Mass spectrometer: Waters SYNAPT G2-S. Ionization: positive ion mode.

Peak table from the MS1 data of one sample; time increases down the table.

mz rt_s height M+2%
347.1821 179 7.2e2 -
709.1260 179 5.8e2 -
152.1067 179 5.8e2 -
535.3262 179 5.7e2 -
317.2230 179 5.3e2 -
572.3631 179 4.8e2 -
518.2996 183 8.6e2 -
526.3256 183 7.9e2 -
139.1232 183 5.7e2 -
696.4373 188 9.3e2 -
538.3810 188 6.8e2 -
357.0695 188 6.1e2 -
218.1088 188 6.0e2 -
343.9920 188 4.7e2 -
231.2504 188 4.7e2 -
548.2714 191 9.2e2 -
550.3846 191 7.7e2 -
666.1393 191 4.8e2 -
726.2265 196 9.7e2 -
503.3295 196 8.4e2 -
552.3996 196 8.2e2 -
445.2285 196 7.6e2 -
810.5881 196 7.5e2 -
591.3241 196 7.1e2 -
578.2010 196 6.9e2 -
522.5945 196 4.0e2 -
355.2641 200 1.1e3 -
429.2387 200 1.1e3 -
442.3510 200 1.0e3 -
548.3669 200 8.1e2 -
125.0711 200 7.3e2 -
237.1961 200 7.0e2 -
211.1475 200 5.9e2 -
528.3116 200 5.2e2 -
176.1072 200 4.7e2 -
543.3157 205 1.1e3 -
520.2692 205 1.1e3 -
131.0018 205 9.9e2 -
508.3358 205 9.3e2 -
567.3227 205 8.4e2 -
171.1164 205 8.3e2 -
159.1170 205 8.3e2 -
401.2351 205 8.0e2 -
536.2421 205 7.2e2 -
169.1014 205 6.8e2 -
192.1387 205 6.8e2 -
387.2878 205 6.5e2 -
155.0857 205 6.5e2 -
786.6069 205 6.3e2 -
440.3372 205 6.2e2 -
532.3122 205 6.1e2 -
608.3078 205 5.6e2 -
220.0965 205 5.1e2 -
241.1575 205 4.7e2 -
153.0696 205 3.8e2 -
475.2202 208 1.1e3 -
553.2405 208 9.7e2 -
429.2410 208 9.6e2 -
578.2335 208 8.5e2 -
548.3580 208 7.9e2 -
239.1058 208 7.9e2 -
476.3133 208 7.9e2 -
237.1616 208 7.4e2 -
185.1323 208 6.8e2 -
530.3063 208 6.3e2 -
199.1479 208 6.0e2 -
536.2629 208 6.0e2 -
157.1010 208 5.5e2 -
608.2334 208 5.3e2 -
274.2006 208 4.8e2 -
177.1273 208 4.5e2 -
849.7658 208 4.5e2 -
105.0341 208 4.3e2 -
242.2839 208 4.1e2 -
496.3043 212 1.0e3 -
708.1347 212 9.6e2 -
223.1481 212 8.9e2 -
445.2238 212 7.9e2 -
183.1160 212 7.8e2 -
459.4735 212 7.7e2 -
221.0843 212 7.2e2 -
327.0774 212 5.7e2 -
591.1963 212 5.5e2 -
197.1317 212 5.4e2 -
317.2267 212 4.5e2 -
144.9824 212 4.0e2 -
808.5603 212 4.0e2 -
613.1845 217 1.2e3 -
518.2609 217 1.0e3 -
297.0456 217 8.3e2 -
225.1620 217 7.8e2 -
195.1855 217 7.6e2 -
141.0703 217 7.0e2 -
463.3007 217 6.9e2 -
479.2941 217 6.1e2 -
351.0995 217 5.4e2 -
149.0600 217 5.1e2 -
725.2193 220 1.2e3 -
468.3094 220 9.6e2 -
727.2251 220 9.3e2 -
